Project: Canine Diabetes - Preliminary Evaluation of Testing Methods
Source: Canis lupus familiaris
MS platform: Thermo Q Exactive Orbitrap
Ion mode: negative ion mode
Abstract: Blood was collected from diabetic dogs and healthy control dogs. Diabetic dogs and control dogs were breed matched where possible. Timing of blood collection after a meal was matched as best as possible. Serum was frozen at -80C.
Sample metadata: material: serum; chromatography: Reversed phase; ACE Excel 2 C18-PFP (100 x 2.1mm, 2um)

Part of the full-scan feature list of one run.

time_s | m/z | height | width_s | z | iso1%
4 | 310.931 | 3.2e5 | 1 | - | -
4 | 128.960 | 2.2e5 | 1 | - | -
4 | 102.949 | 2.1e5 | 2 | - | -
4 | 121.030 | 1.8e5 | 1 | - | -
4 | 136.910 | 1.8e5 | 2 | - | -
4 | 378.918 | 1.8e5 | 1 | - | -
4 | 140.986 | 1.5e5 | 2 | - | -
4 | 113.981 | 1.3e5 | 2 | - | -
4 | 139.897 | 1.2e5 | 1 | - | -
4 | 320.888 | 1.2e5 | 1 | - | -
4 | 143.924 | 1.2e5 | 1 | - | -
4 | 264.934 | 1.1e5 | 1 | - | -
4 | 136.863 | 1.1e5 | 2 | - | -
4 | 308.864 | 1.1e5 | 1 | - | -
4 | 137.024 | 1.0e5 | 1 | - | -
4 | 332.922 | 8.9e4 | 1 | - | -
4 | 213.055 | 8.2e4 | 1 | - | -
4 | 446.906 | 7.5e4 | 1 | - | -
4 | 109.041 | 5.5e5 | 2 | - | -
4 | 122.036 | 5.3e5 | 1 | - | -
4 | 143.939 | 4.5e5 | 1 | - | -
4 | 125.036 | 3.3e5 | 1 | - | -
4 | 107.025 | 3.1e5 | 1 | - | -
4 | 111.020 | 2.7e5 | 1 | - | -
4 | 178.978 | 2.6e5 | 3 | - | -
4 | 141.031 | 2.4e5 | 1 | - | -
4 | 140.047 | 2.2e5 | 1 | - | -
4 | 164.957 | 2.2e5 | 1 | - | -
4 | 148.052 | 2.2e5 | 1 | - | -
4 | 152.047 | 1.9e5 | 1 | - | -
4 | 123.020 | 1.8e5 | 2 | - | -
4 | 124.028 | 1.8e5 | 1 | - | -
4 | 231.931 | 1.7e5 | 3 | - | -
4 | 137.036 | 1.5e5 | 1 | - | -
4 | 240.911 | 1.4e5 | 2 | - | -
4 | 164.047 | 1.4e5 | 1 | - | -
4 | 127.051 | 1.4e5 | 1 | - | -
4 | 121.041 | 1.3e5 | 1 | - | -
4 | 95.025 | 1.2e5 | 2 | - | -
4 | 150.983 | 9.2e4 | 2 | - | -
4 | 97.040 | 8.8e4 | 3 | - | -
4 | 255.916 | 7.7e4 | 1 | - | -
4 | 177.900 | 7.5e4 | 3 | - | -
4 | 130.015 | 4.6e5 | 5 | - | -
4 | 84.009 | 3.2e5 | 1 | - | -
4 | 103.003 | 3.2e5 | 8 | - | -
4 | 114.020 | 2.1e5 | 22 | - | -
4 | 155.991 | 1.5e5 | 1 | - | -
4 | 75.008 | 1.5e5 | 33 | - | -
4 | 99.020 | 1.4e5 | 5 | - | -
4 | 157.025 | 9.8e4 | 2 | - | -
4 | 102.020 | 9.7e4 | 14 | - | -
4 | 139.015 | 8.9e4 | 1 | - | -
5 | 199.981 | 1.0e5 | 2 | - | -
5 | 344.880 | 9.2e4 | 30 | - | -
5 | 171.910 | 7.8e4 | 2 | - | -
5 | 229.916 | 7.6e4 | 3 | - | -
5 | 185.913 | 1.5e5 | 2 | - | -
6 | 178.884 | 1.5e5 | 30 | - | -
6 | 161.046 | 1.6e5 | 5 | 1 | 4
6 | 207.051 | 1.5e5 | 4 | 1 | 10
7 | 197.808 | 1.7e5 | 7 | - | -
7 | 195.811 | 1.3e5 | 10 | - | -
7 | 199.805 | 7.6e4 | 7 | - | -
7 | 82.971 | 7.7e4 | 17 | - | -
7 | 164.836 | 1.8e5 | 12 | - | -
7 | 89.011 | 8.0e4 | 2 | - | -
8 | 160.842 | 6.1e5 | 14 | 1 | 3
8 | 115.999 | 7.7e4 | 16 | - | -
9 | 72.992 | 5.3e5 | 33 | - | -
9 | 92.025 | 4.3e5 | 12 | - | -
9 | 138.031 | 1.4e5 | 12 | - | -
9 | 89.010 | 1.4e5 | 8 | - | -
14 | 92.007 | 1.4e5 | 22 | - | -
14 | 112.999 | 2.5e5 | 31 | 1 | 3
14 | 89.075 | 8.8e4 | 1 | - | -
14 | 88.899 | 8.9e4 | 2 | - | -
14 | 255.822 | 7.6e4 | 22 | - | -
15 | 257.819 | 7.6e4 | 25 | - | -
16 | 87.008 | 2.7e5 | 34 | - | -
16 | 103.015 | 1.6e5 | 34 | - | -
16 | 88.965 | 1.7e5 | 2 | - | -
16 | 100.988 | 8.4e4 | 5 | - | -
17 | 89.075 | 1.0e5 | 2 | - | -
18 | 88.899 | 9.5e4 | 3 | - | -
18 | 100.988 | 8.7e4 | 1 | - | -
19 | 89.024 | 1.2e5 | 33 | - | -
21 | 89.075 | 1.1e5 | 2 | - | -
22 | 100.988 | 9.4e4 | 4 | - | -
22 | 92.025 | 1.4e5 | 3 | - | -
22 | 148.955 | 1.0e5 | 33 | - | -
22 | 196.921 | 8.3e4 | 32 | - | -
23 | 96.969 | 3.9e5 | 33 | - | -
23 | 100.988 | 9.9e4 | 3 | - | -
25 | 92.025 | 1.1e5 | 11 | - | -
25 | 89.075 | 7.9e4 | 3 | - | -
25 | 186.965 | 1.6e5 | 31 | - | -
26 | 96.960 | 1.0e5 | 33 | - | -
26 | 178.983 | 2.0e5 | 26 | - | -
27 | 88.966 | 1.8e5 | 3 | - | -
27 | 221.941 | 7.7e4 | 32 | - | -
27 | 100.988 | 9.2e4 | 2 | - | -
27 | 134.994 | 1.6e5 | 30 | - | -
29 | 88.965 | 1.8e5 | 2 | - | -
31 | 198.936 | 1.7e5 | 32 | - | -
31 | 89.010 | 1.7e5 | 19 | - | -
32 | 133.014 | 1.2e5 | 30 | - | -
33 | 118.999 | 5.9e5 | 32 | - | -
33 | 232.903 | 3.7e5 | 31 | - | -
33 | 322.898 | 2.4e5 | 31 | - | -
33 | 117.986 | 1.5e5 | 30 | - | -
33 | 232.974 | 1.3e5 | 29 | - | -
33 | 222.936 | 1.3e5 | 30 | - | -
33 | 204.979 | 1.2e5 | 24 | - | -
33 | 100.988 | 9.7e4 | 7 | - | -
34 | 188.913 | 3.5e5 | 32 | 1 | 6
34 | 197.808 | 1.7e5 | 4 | - | -
34 | 195.811 | 1.3e5 | 4 | - | -
34 | 199.805 | 8.4e4 | 4 | - | -
35 | 298.917 | 2.9e5 | 8 | - | -
35 | 207.837 | 7.5e4 | 4 | - | -
35 | 205.840 | 8.2e4 | 3 | - | -
36 | 136.932 | 9.0e4 | 3 | - | -
36 | 280.941 | 8.6e4 | 3 | - | -
36 | 172.940 | 5.7e5 | 3 | 1 | 3
36 | 164.927 | 4.8e5 | 3 | 1 | 3
36 | 216.930 | 2.5e5 | 3 | 1 | 3
36 | 256.955 | 1.7e5 | 5 | 1 | 11
36 | 208.917 | 1.2e5 | 3 | - | -
36 | 346.888 | 9.5e4 | 2 | - | -
36 | 130.984 | 9.1e4 | 3 | - | -
36 | 434.869 | 8.8e4 | 2 | - | -
36 | 176.825 | 7.7e4 | 2 | - | -
36 | 524.863 | 7.5e4 | 2 | 1 | 9
36 | 304.914 | 4.0e5 | 2 | 1 | 5
36 | 290.948 | 3.0e5 | 3 | 1 | 19
36 | 302.898 | 1.7e5 | 3 | - | -
36 | 288.936 | 1.3e5 | 2 | 1 | 19
36 | 418.903 | 3.9e5 | 3 | 1 | 9
36 | 372.901 | 1.2e5 | 2 | - | -
36 | 148.967 | 1.0e5 | 5 | - | -
36 | 150.963 | 9.3e4 | 32 | - | -
36 | 136.872 | 8.8e4 | 1 | - | -
37 | 240.928 | 5.6e5 | 1 | 1 | 4
37 | 150.983 | 3.3e5 | 6 | - | -
37 | 152.978 | 2.5e5 | 6 | - | -
37 | 132.868 | 2.0e5 | 3 | - | -
37 | 134.865 | 2.0e5 | 3 | - | -
37 | 284.917 | 1.8e5 | 2 | - | -
37 | 286.934 | 1.5e5 | 2 | - | -
37 | 530.881 | 1.4e5 | 1 | - | -
37 | 232.915 | 1.3e5 | 1 | - | -
37 | 204.957 | 1.2e5 | 5 | - | -
37 | 224.951 | 1.1e5 | 2 | - | -
37 | 330.924 | 1.1e5 | 1 | - | -
37 | 328.908 | 1.0e5 | 2 | - | -
37 | 370.885 | 8.2e4 | 2 | - | -
37 | 396.895 | 7.7e4 | 2 | - | -
37 | 228.960 | 5.6e5 | 6 | 1 | 6
37 | 308.915 | 4.2e5 | 1 | 1 | 6
37 | 226.966 | 2.7e5 | 2 | 1 | 16
37 | 146.947 | 2.7e5 | 1 | - | -
37 | 440.887 | 1.4e5 | 1 | - | -
37 | 164.957 | 1.3e5 | 1 | - | -
37 | 222.947 | 1.0e5 | 30 | - | -
37 | 352.905 | 1.0e5 | 1 | - | -
37 | 148.944 | 7.8e4 | 1 | - | -
37 | 374.886 | 7.4e4 | 1 | - | -
37 | 84.990 | 6.4e5 | 3 | - | -
37 | 378.918 | 6.1e5 | 2 | 1 | 7
37 | 128.980 | 2.8e5 | 2 | - | -
37 | 376.903 | 2.8e5 | 1 | - | -
37 | 123.902 | 2.0e5 | 1 | - | -
37 | 178.957 | 1.8e5 | 3 | - | -
37 | 294.953 | 1.7e5 | 2 | - | -
37 | 340.937 | 1.6e5 | 1 | - | -
37 | 444.891 | 1.5e5 | 1 | - | -
37 | 304.903 | 1.5e5 | 1 | - | -
37 | 512.879 | 1.3e5 | 1 | - | -
37 | 236.916 | 1.2e5 | 1 | - | -
37 | 125.900 | 9.5e4 | 1 | - | -
37 | 184.970 | 9.1e4 | 2 | - | -
37 | 172.970 | 8.2e4 | 2 | - | -
37 | 536.895 | 5.9e5 | 1 | 1 | 13
37 | 358.922 | 5.3e5 | 2 | 1 | 7
37 | 268.953 | 5.1e5 | 2 | 1 | 6
37 | 380.904 | 4.8e5 | 2 | 1 | 6
37 | 514.894 | 3.3e5 | 2 | 1 | 9
37 | 402.911 | 2.7e5 | 3 | - | -
37 | 362.940 | 2.5e5 | 2 | 1 | 13
37 | 582.885 | 2.4e5 | 2 | - | -
37 | 446.875 | 2.3e5 | 2 | - | -
37 | 336.941 | 1.0e5 | 2 | - | -
37 | 378.888 | 1.0e5 | 2 | - | -
37 | 714.833 | 9.1e4 | 1 | - | -
37 | 648.876 | 5.9e5 | 2 | 1 | 12
37 | 334.924 | 5.5e5 | 2 | 1 | 7
37 | 448.891 | 3.5e5 | 2 | - | -
37 | 114.936 | 3.3e5 | 1 | - | -
37 | 584.866 | 3.2e5 | 2 | 1 | 32
37 | 652.855 | 2.5e5 | 2 | 1 | 53
37 | 720.843 | 2.2e5 | 2 | - | -
37 | 514.861 | 1.5e5 | 2 | - | -
37 | 116.934 | 1.5e5 | 1 | - | -
37 | 292.951 | 1.4e5 | 3 | - | -
37 | 718.851 | 1.3e5 | 2 | - | -
37 | 490.865 | 1.2e5 | 2 | - | -
37 | 760.853 | 1.1e5 | 2 | - | -
37 | 786.834 | 1.1e5 | 2 | 1 | 75
37 | 519.899 | 1.1e5 | 2 | - | -
37 | 140.981 | 1.0e5 | 3 | - | -
37 | 619.869 | 9.7e4 | 2 | - | -
37 | 394.891 | 8.0e4 | 2 | - | -
37 | 754.841 | 7.9e4 | 2 | - | -
37 | 558.883 | 7.5e4 | 2 | - | -
38 | 587.888 | 1.6e5 | 2 | - | -
38 | 755.853 | 1.4e5 | 2 | - | -
38 | 856.819 | 1.4e5 | 2 | - | -
38 | 206.973 | 3.8e5 | 7 | - | -
38 | 621.884 | 1.6e5 | 2 | - | -
38 | 789.846 | 1.5e5 | 2 | - | -
38 | 721.857 | 1.4e5 | 2 | - | -
38 | 857.835 | 1.1e5 | 2 | - | -
38 | 83.025 | 1.1e5 | 2 | - | -
38 | 824.840 | 9.0e4 | 1 | - | -
38 | 686.858 | 8.3e4 | 2 | - | -
38 | 854.814 | 8.2e4 | 1 | - | -
38 | 518.894 | 6.5e5 | 2 | - | -
38 | 654.869 | 5.8e5 | 2 | 1 | 43
38 | 722.857 | 4.3e5 | 2 | 1 | 64
38 | 790.845 | 4.1e5 | 2 | 1 | 61
38 | 858.832 | 3.0e5 | 2 | 1 | 72
38 | 516.878 | 3.0e5 | 2 | 1 | 29
38 | 689.872 | 2.3e5 | 2 | - | -
38 | 590.903 | 2.2e5 | 2 | - | -
38 | 757.858 | 2.0e5 | 2 | - | -
38 | 788.832 | 1.9e5 | 2 | - | -
38 | 825.846 | 1.7e5 | 2 | - | -
38 | 622.891 | 1.6e5 | 2 | - | -
38 | 929.336 | 1.5e5 | 2 | 2 | 97
38 | 620.877 | 1.3e5 | 2 | - | -
38 | 687.861 | 1.2e5 | 2 | - | -
38 | 688.865 | 1.1e5 | 2 | - | -
38 | 924.808 | 1.1e5 | 2 | 1 | 74
38 | 756.853 | 1.1e5 | 2 | - | -
38 | 670.851 | 9.1e4 | 2 | - | -
38 | 758.361 | 8.2e4 | 2 | - | -
38 | 586.881 | 5.9e5 | 2 | - | -
38 | 926.821 | 2.5e5 | 2 | 1 | 53
38 | 725.374 | 2.3e5 | 2 | - | -
38 | 970.815 | 1.1e5 | 1 | - | -
38 | 823.840 | 1.0e5 | 2 | - | -
38 | 893.834 | 1.0e5 | 2 | 2 | 56
38 | 602.848 | 8.2e4 | 2 | - | -
38 | 961.821 | 8.2e4 | 1 | - | -
38 | 582.846 | 8.1e4 | 1 | 1 | 48
38 | 793.362 | 2.1e5 | 2 | 2 | 132
38 | 698.866 | 2.1e5 | 2 | - | -
38 | 800.848 | 2.1e5 | 2 | 1 | 25
38 | 827.356 | 2.1e5 | 2 | 2 | 56
38 | 876.822 | 1.5e5 | 1 | 1 | 25
38 | 657.387 | 1.3e5 | 2 | - | -
38 | 994.806 | 9.6e4 | 2 | - | -
38 | 767.354 | 9.0e4 | 1 | 2 | 51
38 | 155.991 | 8.6e4 | 3 | - | -
38 | 801.347 | 7.7e4 | 1 | 2 | 68
38 | 692.841 | 7.6e4 | 2 | - | -
39 | 962.829 | 3.1e5 | 2 | 1 | 20
39 | 766.854 | 2.9e5 | 2 | 1 | 16
39 | 996.822 | 2.6e5 | 2 | 1 | 24
39 | 834.842 | 2.3e5 | 2 | 1 | 22
39 | 868.835 | 2.0e5 | 1 | 1 | 25
39 | 861.351 | 1.8e5 | 2 | 2 | 100
39 | 691.381 | 1.8e5 | 2 | 2 | 50
39 | 902.827 | 1.5e5 | 2 | - | -
39 | 963.328 | 1.3e5 | 2 | - | -
39 | 895.343 | 1.2e5 | 2 | 2 | 70
39 | 451.912 | 1.0e5 | 2 | - | -
39 | 536.884 | 6.0e5 | 1 | - | -
39 | 332.922 | 6.0e5 | 2 | - | -
39 | 604.872 | 5.6e5 | 2 | 1 | 13
39 | 894.841 | 4.5e5 | 2 | 1 | 18
39 | 866.803 | 4.1e5 | 1 | - | -
39 | 672.859 | 3.6e5 | 2 | 1 | 13
39 | 934.791 | 3.4e5 | 1 | 1 | 23
39 | 761.843 | 3.1e5 | 1 | - | -
39 | 829.832 | 3.0e5 | 1 | 1 | 19
39 | 740.846 | 2.7e5 | 2 | - | -
39 | 693.857 | 2.7e5 | 1 | - | -
39 | 795.838 | 2.5e5 | 1 | - | -
39 | 759.368 | 2.4e5 | 2 | - | -
39 | 732.861 | 2.3e5 | 2 | - | -
39 | 808.835 | 2.2e5 | 2 | 1 | 22
39 | 863.824 | 2.0e5 | 1 | - | -
39 | 936.823 | 1.6e5 | 2 | - | -
39 | 931.812 | 1.6e5 | 1 | - | -
39 | 113.981 | 1.5e5 | 2 | - | -
39 | 659.860 | 1.5e5 | 1 | - | -
39 | 965.805 | 1.5e5 | 1 | - | -
39 | 897.819 | 1.2e5 | 1 | - | -
39 | 388.876 | 1.2e5 | 1 | - | -
39 | 456.863 | 1.2e5 | 1 | - | -
39 | 625.868 | 1.1e5 | 1 | - | -
39 | 208.937 | 1.1e5 | 1 | - | -
39 | 944.808 | 1.0e5 | 2 | - | -
39 | 762.346 | 8.2e4 | 1 | - | -
39 | 837.821 | 7.8e4 | 1 | - | -
39 | 320.888 | 7.7e4 | 1 | - | -
39 | 769.831 | 7.6e4 | 1 | - | -
39 | 592.838 | 7.5e4 | 1 | - | -
39 | 764.826 | 7.5e4 | 1 | - | -
39 | 728.350 | 7.5e4 | 1 | - | -
39 | 400.909 | 6.0e5 | 2 | - | -
39 | 662.841 | 5.3e5 | 1 | - | -
39 | 730.829 | 5.0e5 | 1 | - | -
39 | 798.816 | 5.0e5 | 1 | - | -
39 | 264.934 | 4.5e5 | 2 | - | -
39 | 232.935 | 3.1e5 | 1 | - | -
39 | 727.850 | 2.8e5 | 1 | - | -
39 | 98.956 | 1.3e5 | 1 | - | -
39 | 298.906 | 1.1e5 | 1 | - | -
39 | 196.947 | 9.2e4 | 1 | - | -
39 | 166.943 | 8.8e4 | 1 | - | -
39 | 260.873 | 8.6e4 | 1 | - | -
39 | 610.827 | 7.6e4 | 1 | - | -
39 | 128.960 | 3.1e5 | 2 | - | -
39 | 719.858 | 2.5e5 | 1 | - | -
39 | 685.866 | 1.9e5 | 1 | - | -
39 | 754.852 | 1.0e5 | 1 | - | -
39 | 580.866 | 6.2e5 | 1 | - | -
39 | 244.888 | 4.2e5 | 1 | - | -
39 | 304.904 | 3.9e5 | 1 | - | -
39 | 772.804 | 3.6e5 | 1 | - | -
39 | 236.916 | 2.8e5 | 1 | - | -
39 | 380.864 | 2.5e5 | 1 | - | -
39 | 176.901 | 1.8e5 | 1 | - | -
39 | 246.885 | 1.6e5 | 1 | - | -
40 | 618.767 | 6.4e5 | 1 | - | -
40 | 628.796 | 5.5e5 | 1 | - | -
40 | 626.799 | 5.1e5 | 1 | - | -
40 | 146.947 | 4.7e5 | 1 | - | -
40 | 552.777 | 4.4e5 | 1 | - | -
40 | 494.818 | 3.5e5 | 1 | - | -
40 | 368.871 | 2.7e5 | 1 | - | -
40 | 294.875 | 1.8e5 | 1 | - | -
40 | 154.919 | 1.7e5 | 1 | - | -
40 | 234.859 | 1.6e5 | 1 | - | -
40 | 148.944 | 1.5e5 | 1 | - | -
40 | 226.887 | 1.5e5 | 1 | - | -
40 | 236.856 | 1.4e5 | 1 | - | -
40 | 608.738 | 6.3e5 | 1 | - | -
40 | 548.783 | 6.1e5 | 1 | - | -
40 | 542.748 | 6.1e5 | 1 | - | -
40 | 484.789 | 5.1e5 | 1 | - | -
40 | 538.754 | 5.0e5 | 1 | - | -
40 | 426.830 | 4.4e5 | 1 | - | -
40 | 610.736 | 4.3e5 | 1 | - | -
40 | 666.697 | 3.9e5 | 1 | - | -
40 | 606.741 | 3.6e5 | 1 | - | -
40 | 668.695 | 2.9e5 | 1 | - | -
40 | 556.725 | 1.3e5 | 2 | - | -
40 | 600.707 | 5.7e5 | 1 | - | -
40 | 658.665 | 3.7e5 | 1 | - | -
40 | 656.668 | 3.6e5 | 1 | - | -
40 | 596.713 | 3.2e5 | 1 | - | -
40 | 476.757 | 2.8e5 | 2 | - | -
40 | 602.702 | 2.3e5 | 1 | - | -
40 | 716.624 | 1.7e5 | 2 | - | -
40 | 544.745 | 1.6e5 | 1 | - | -
40 | 832.539 | 1.6e5 | 1 | - | -
40 | 660.664 | 1.5e5 | 1 | - | -
40 | 418.799 | 1.4e5 | 2 | - | -
40 | 654.672 | 1.4e5 | 1 | - | -
40 | 614.685 | 1.2e5 | 1 | - | -
40 | 834.535 | 9.5e4 | 2 | - | -
40 | 532.719 | 6.5e5 | 3 | - | -
40 | 648.637 | 4.6e5 | 2 | - | -
40 | 528.725 | 4.0e5 | 2 | - | -
40 | 592.675 | 4.0e5 | 2 | - | -
40 | 650.635 | 2.8e5 | 2 | - | -
40 | 534.716 | 2.4e5 | 2 | - | -
40 | 822.512 | 1.8e5 | 2 | - | -
40 | 704.600 | 1.7e5 | 2 | - | -
40 | 614.641 | 1.6e5 | 2 | - | -
40 | 555.686 | 1.6e5 | 2 | - | -
40 | 615.642 | 1.3e5 | 1 | - | -
40 | 585.662 | 1.2e5 | 2 | - | -
40 | 619.657 | 1.1e5 | 1 | - | -
40 | 624.670 | 7.9e4 | 1 | - | -
40 | 466.729 | 6.0e5 | 2 | - | -
40 | 646.640 | 3.5e5 | 2 | 1 | 45
40 | 508.670 | 3.3e5 | 2 | - | -
40 | 814.482 | 3.2e5 | 2 | - | -
40 | 706.597 | 3.0e5 | 2 | - | -
40 | 586.685 | 2.9e5 | 2 | - | -
40 | 292.852 | 2.7e5 | 3 | - | -
40 | 213.086 | 2.1e5 | 3 | - | -
40 | 516.655 | 1.8e5 | 3 | - | -
40 | 643.622 | 1.8e5 | 2 | - | -
40 | 605.613 | 1.7e5 | 2 | - | -
